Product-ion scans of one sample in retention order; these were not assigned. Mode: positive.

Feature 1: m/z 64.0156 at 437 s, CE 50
| m/z | rel. int. |
|---|---|
| 61.899 | 820 |
| 55.487 | 829 |
| 51.899 | 801 |
| 51.639 | 926 |
| 49.772 | 822 |
| 46.546 | 999 |
| 44.956 | 795 |
| 43.003 | 840 |
| 42.553 | 879 |
| 42.491 | 848 |

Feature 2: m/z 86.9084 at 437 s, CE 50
| m/z | rel. int. |
|---|---|
| 87.100 | 30 |
| 87.092 | 42 |
| 86.909 | 999 |

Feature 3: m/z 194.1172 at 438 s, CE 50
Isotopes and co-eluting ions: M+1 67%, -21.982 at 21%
| m/z | rel. int. |
|---|---|
| 194.118 | 751 |
| 135.044 | 999 |
| 107.049 | 198 |
| 58.065 | 268 |
| 52.015 | 59 |

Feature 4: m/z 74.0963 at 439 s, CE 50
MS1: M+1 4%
| m/z | rel. int. |
|---|---|
| 74.096 | 999 |
| 46.065 | 106 |

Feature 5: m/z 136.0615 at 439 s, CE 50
| m/z | rel. int. |
|---|---|
| 136.061 | 999 |
| 51.715 | 77 |

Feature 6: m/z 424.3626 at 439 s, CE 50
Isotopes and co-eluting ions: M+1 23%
| m/z | rel. int. |
|---|---|
| 211.245 | 950 |
| 108.997 | 964 |
| 104.331 | 939 |
| 101.187 | 894 |
| 99.209 | 940 |
| 58.433 | 999 |
| 51.798 | 874 |

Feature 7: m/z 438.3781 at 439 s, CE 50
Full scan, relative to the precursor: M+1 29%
| m/z | rel. int. |
|---|---|
| 221.464 | 960 |
| 148.508 | 999 |
| 59.282 | 902 |

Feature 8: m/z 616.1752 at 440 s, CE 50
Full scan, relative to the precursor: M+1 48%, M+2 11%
| m/z | rel. int. |
|---|---|
| 616.176 | 999 |
| 557.165 | 781 |
| 498.150 | 883 |
| 497.143 | 472 |
| 483.132 | 109 |
| 482.112 | 85 |

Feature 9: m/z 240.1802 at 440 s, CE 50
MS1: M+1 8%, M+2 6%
| m/z | rel. int. |
|---|---|
| 178.853 | 969 |
| 166.083 | 999 |
| 112.004 | 958 |
| 101.928 | 917 |
| 54.934 | 911 |

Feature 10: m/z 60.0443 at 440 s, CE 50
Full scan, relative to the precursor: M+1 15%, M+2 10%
| m/z | rel. int. |
|---|---|
| 60.044 | 999 |
| 43.018 | 362 |
| 42.034 | 15 |

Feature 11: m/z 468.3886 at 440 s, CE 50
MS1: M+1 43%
| m/z | rel. int. |
|---|---|
| 163.248 | 783 |
| 159.644 | 942 |
| 147.367 | 744 |
| 89.060 | 999 |
| 72.614 | 705 |
| 72.610 | 984 |

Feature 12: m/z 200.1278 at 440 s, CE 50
| m/z | rel. int. |
|---|---|
| 200.128 | 999 |
| 91.454 | 273 |

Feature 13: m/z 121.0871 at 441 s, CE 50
| m/z | rel. int. |
|---|---|
| 121.087 | 302 |
| 106.328 | 46 |
| 74.078 | 999 |
| 48.510 | 42 |
| 45.958 | 49 |
| 45.390 | 47 |

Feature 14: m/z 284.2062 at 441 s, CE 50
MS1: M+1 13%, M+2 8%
| m/z | rel. int. |
|---|---|
| 118.043 | 898 |
| 116.584 | 934 |
| 70.192 | 999 |
| 67.808 | 927 |

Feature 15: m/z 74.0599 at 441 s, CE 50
| m/z | rel. int. |
|---|---|
| 74.060 | 58 |
| 46.065 | 999 |

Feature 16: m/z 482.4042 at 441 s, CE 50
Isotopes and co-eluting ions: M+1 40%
| m/z | rel. int. |
|---|---|
| 421.370 | 775 |
| 173.985 | 735 |
| 162.904 | 757 |
| 101.006 | 799 |
| 89.060 | 999 |

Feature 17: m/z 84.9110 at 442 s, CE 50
| m/z | rel. int. |
|---|---|
| 84.911 | 999 |

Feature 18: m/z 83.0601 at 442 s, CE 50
| m/z | rel. int. |
|---|---|
| 83.060 | 271 |
| 42.034 | 999 |

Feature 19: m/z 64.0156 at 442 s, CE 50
| m/z | rel. int. |
|---|---|
| 49.181 | 928 |
| 42.380 | 999 |

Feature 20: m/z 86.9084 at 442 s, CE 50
| m/z | rel. int. |
|---|---|
| 87.092 | 14 |
| 86.908 | 999 |

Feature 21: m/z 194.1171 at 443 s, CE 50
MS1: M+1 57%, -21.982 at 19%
| m/z | rel. int. |
|---|---|
| 194.117 | 545 |
| 135.044 | 999 |
| 107.049 | 260 |
| 58.065 | 311 |

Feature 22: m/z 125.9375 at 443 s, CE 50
| m/z | rel. int. |
|---|---|
| 108.045 | 631 |
| 84.911 | 999 |
| 50.956 | 260 |

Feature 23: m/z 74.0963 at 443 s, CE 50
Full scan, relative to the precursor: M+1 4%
| m/z | rel. int. |
|---|---|
| 74.096 | 999 |
| 46.065 | 98 |

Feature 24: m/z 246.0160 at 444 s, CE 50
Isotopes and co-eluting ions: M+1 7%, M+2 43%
| m/z | rel. int. |
|---|---|
| 241.198 | 88 |
| 93.995 | 91 |
| 84.911 | 999 |
| 66.053 | 88 |

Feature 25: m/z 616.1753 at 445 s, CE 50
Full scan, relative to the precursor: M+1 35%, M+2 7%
| m/z | rel. int. |
|---|---|
| 616.176 | 999 |
| 576.072 | 89 |
| 557.164 | 820 |
| 498.149 | 805 |
| 497.142 | 531 |
| 483.126 | 175 |
| 482.122 | 108 |
| 149.064 | 108 |
| 133.129 | 86 |

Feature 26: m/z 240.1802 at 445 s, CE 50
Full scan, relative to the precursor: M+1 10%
| m/z | rel. int. |
|---|---|
| 202.930 | 999 |
| 177.892 | 755 |
| 172.203 | 872 |
| 112.074 | 785 |

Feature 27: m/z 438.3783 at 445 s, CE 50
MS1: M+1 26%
| m/z | rel. int. |
|---|---|
| 142.511 | 918 |
| 125.024 | 792 |
| 104.037 | 838 |
| 87.270 | 779 |
| 57.331 | 999 |
| 54.286 | 853 |

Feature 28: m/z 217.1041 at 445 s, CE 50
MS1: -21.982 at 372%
| m/z | rel. int. |
|---|---|
| 163.971 | 840 |
| 159.579 | 999 |
| 158.416 | 978 |
| 109.268 | 796 |
| 92.054 | 831 |
| 58.586 | 901 |

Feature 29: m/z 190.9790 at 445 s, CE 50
| m/z | rel. int. |
|---|---|
| 164.604 | 863 |
| 128.666 | 829 |
| 125.606 | 999 |
| 79.014 | 827 |
| 68.029 | 764 |
| 45.435 | 921 |

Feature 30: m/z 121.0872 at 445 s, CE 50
| m/z | rel. int. |
|---|---|
| 121.087 | 291 |
| 83.597 | 63 |
| 74.078 | 999 |
| 53.041 | 59 |
| 42.384 | 57 |

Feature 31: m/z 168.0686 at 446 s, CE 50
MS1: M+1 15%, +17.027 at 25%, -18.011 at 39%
| m/z | rel. int. |
|---|---|
| 168.069 | 999 |
| 66.920 | 545 |
| 46.174 | 439 |
| 43.830 | 455 |

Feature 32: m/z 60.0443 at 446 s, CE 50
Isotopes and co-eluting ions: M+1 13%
| m/z | rel. int. |
|---|---|
| 60.044 | 999 |
| 44.767 | 10 |
| 43.018 | 360 |
| 42.034 | 16 |

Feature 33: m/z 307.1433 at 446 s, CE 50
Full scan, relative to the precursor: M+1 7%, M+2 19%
| m/z | rel. int. |
|---|---|
| 104.732 | 814 |
| 94.722 | 826 |
| 59.711 | 839 |
| 56.196 | 999 |

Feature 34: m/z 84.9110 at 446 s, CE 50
| m/z | rel. int. |
|---|---|
| 84.932 | 5 |
| 84.911 | 999 |

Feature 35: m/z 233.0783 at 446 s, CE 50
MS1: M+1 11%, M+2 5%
| m/z | rel. int. |
|---|---|
| 93.195 | 901 |
| 75.804 | 932 |
| 64.971 | 999 |
| 55.739 | 975 |
| 52.019 | 870 |

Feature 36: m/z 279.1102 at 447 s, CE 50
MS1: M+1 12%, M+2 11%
| m/z | rel. int. |
|---|---|
| 279.109 | 999 |
| 156.005 | 832 |
| 117.059 | 767 |
| 84.912 | 830 |
| 72.037 | 751 |

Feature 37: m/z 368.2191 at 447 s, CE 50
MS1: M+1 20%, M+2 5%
| m/z | rel. int. |
|---|---|
| 196.810 | 900 |
| 116.899 | 985 |
| 99.831 | 999 |
| 89.917 | 970 |
| 68.769 | 901 |

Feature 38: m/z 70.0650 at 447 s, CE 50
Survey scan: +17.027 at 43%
| m/z | rel. int. |
|---|---|
| 70.065 | 999 |
| 43.701 | 91 |

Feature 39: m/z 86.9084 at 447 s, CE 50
| m/z | rel. int. |
|---|---|
| 87.092 | 18 |
| 86.908 | 999 |

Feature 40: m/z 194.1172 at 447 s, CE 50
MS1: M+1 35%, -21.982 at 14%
| m/z | rel. int. |
|---|---|
| 194.118 | 658 |
| 135.044 | 999 |
| 107.049 | 172 |
| 79.076 | 55 |
| 58.065 | 291 |

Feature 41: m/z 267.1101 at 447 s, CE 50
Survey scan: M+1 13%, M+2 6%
| m/z | rel. int. |
|---|---|
| 267.111 | 999 |
| 69.612 | 210 |

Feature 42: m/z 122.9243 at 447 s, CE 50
| m/z | rel. int. |
|---|---|
| 94.948 | 144 |
| 80.050 | 527 |
| 76.094 | 999 |
| 69.888 | 149 |
| 59.067 | 189 |
| 58.945 | 155 |

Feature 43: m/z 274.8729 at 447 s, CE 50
| m/z | rel. int. |
|---|---|
| 122.925 | 999 |
| 74.299 | 310 |
| 52.778 | 402 |

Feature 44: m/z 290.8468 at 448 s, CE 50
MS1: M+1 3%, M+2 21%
| m/z | rel. int. |
|---|---|
| 153.894 | 81 |
| 124.263 | 104 |
| 122.924 | 999 |
| 82.134 | 89 |

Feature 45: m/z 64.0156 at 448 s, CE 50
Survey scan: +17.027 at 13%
| m/z | rel. int. |
|---|---|
| 58.628 | 999 |
| 57.091 | 827 |
| 56.839 | 997 |
| 48.879 | 852 |
| 48.794 | 880 |
| 46.566 | 856 |
| 45.953 | 830 |
| 44.901 | 879 |
| 42.470 | 892 |
| 42.306 | 982 |

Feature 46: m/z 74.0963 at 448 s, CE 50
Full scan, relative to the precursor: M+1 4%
| m/z | rel. int. |
|---|---|
| 74.096 | 999 |
| 46.065 | 106 |

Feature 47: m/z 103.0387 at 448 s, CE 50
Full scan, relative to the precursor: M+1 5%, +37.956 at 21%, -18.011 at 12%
| m/z | rel. int. |
|---|---|
| 103.039 | 711 |
| 86.097 | 770 |
| 85.028 | 751 |
| 58.065 | 999 |

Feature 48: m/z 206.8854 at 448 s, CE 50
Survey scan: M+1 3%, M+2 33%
| m/z | rel. int. |
|---|---|
| 122.924 | 999 |
| 84.326 | 193 |
| 57.607 | 213 |
| 50.205 | 206 |

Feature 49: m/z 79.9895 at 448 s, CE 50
| m/z | rel. int. |
|---|---|
| 55.416 | 847 |
| 54.659 | 878 |
| 42.664 | 999 |

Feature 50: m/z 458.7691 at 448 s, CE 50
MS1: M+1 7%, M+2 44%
| m/z | rel. int. |
|---|---|
| 366.809 | 127 |
| 298.832 | 103 |
| 206.885 | 199 |
| 170.130 | 142 |
| 148.951 | 113 |
| 122.924 | 999 |
| 109.052 | 112 |
| 109.003 | 100 |

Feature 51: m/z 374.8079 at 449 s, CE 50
| m/z | rel. int. |
|---|---|
| 229.777 | 431 |
| 122.924 | 999 |
| 108.463 | 445 |
| 86.773 | 395 |
| 85.681 | 409 |
| 80.772 | 419 |
| 80.492 | 482 |
| 53.463 | 468 |

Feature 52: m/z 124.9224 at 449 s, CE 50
| m/z | rel. int. |
|---|---|
| 107.060 | 125 |
| 40.961 | 999 |

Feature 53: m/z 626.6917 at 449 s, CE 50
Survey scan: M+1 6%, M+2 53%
| m/z | rel. int. |
|---|---|
| 265.391 | 204 |
| 206.886 | 827 |
| 191.604 | 198 |
| 122.924 | 999 |
| 122.022 | 194 |
| 86.712 | 199 |

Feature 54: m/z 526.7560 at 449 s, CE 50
| m/z | rel. int. |
|---|---|
| 344.473 | 267 |
| 270.822 | 330 |
| 221.364 | 255 |
| 206.885 | 305 |
| 122.924 | 999 |
| 102.831 | 277 |
| 96.798 | 232 |

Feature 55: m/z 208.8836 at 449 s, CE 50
| m/z | rel. int. |
|---|---|
| 124.922 | 999 |
| 90.050 | 742 |
| 72.042 | 718 |
| 51.911 | 781 |

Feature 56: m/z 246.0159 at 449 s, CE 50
| m/z | rel. int. |
|---|---|
| 229.080 | 271 |
| 157.495 | 250 |
| 123.267 | 247 |
| 84.911 | 999 |

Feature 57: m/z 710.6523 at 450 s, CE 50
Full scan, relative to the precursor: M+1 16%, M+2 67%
| m/z | rel. int. |
|---|---|
| 582.731 | 118 |
| 406.363 | 104 |
| 206.886 | 472 |
| 138.901 | 129 |
| 122.924 | 999 |
| 99.864 | 94 |
| 96.959 | 98 |
| 95.928 | 104 |

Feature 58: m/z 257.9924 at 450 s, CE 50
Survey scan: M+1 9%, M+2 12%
| m/z | rel. int. |
|---|---|
| 127.467 | 812 |
| 127.265 | 925 |
| 114.570 | 999 |
| 102.512 | 847 |
| 75.805 | 800 |
| 66.536 | 949 |
| 59.555 | 867 |
| 54.607 | 827 |

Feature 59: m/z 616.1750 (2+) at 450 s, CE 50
| m/z | rel. int. |
|---|---|
| 616.178 | 999 |
| 557.164 | 823 |
| 498.149 | 608 |
| 497.144 | 285 |
| 256.399 | 169 |
| 172.668 | 174 |

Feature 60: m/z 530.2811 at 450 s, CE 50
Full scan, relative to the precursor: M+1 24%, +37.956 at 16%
| m/z | rel. int. |
|---|---|
| 227.904 | 531 |
| 220.111 | 642 |
| 113.858 | 467 |
| 110.071 | 999 |
| 104.034 | 476 |
| 83.948 | 478 |
| 61.076 | 495 |

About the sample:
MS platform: Thermo Orbitrap Exploris 240
Run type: pooled QC
Sample: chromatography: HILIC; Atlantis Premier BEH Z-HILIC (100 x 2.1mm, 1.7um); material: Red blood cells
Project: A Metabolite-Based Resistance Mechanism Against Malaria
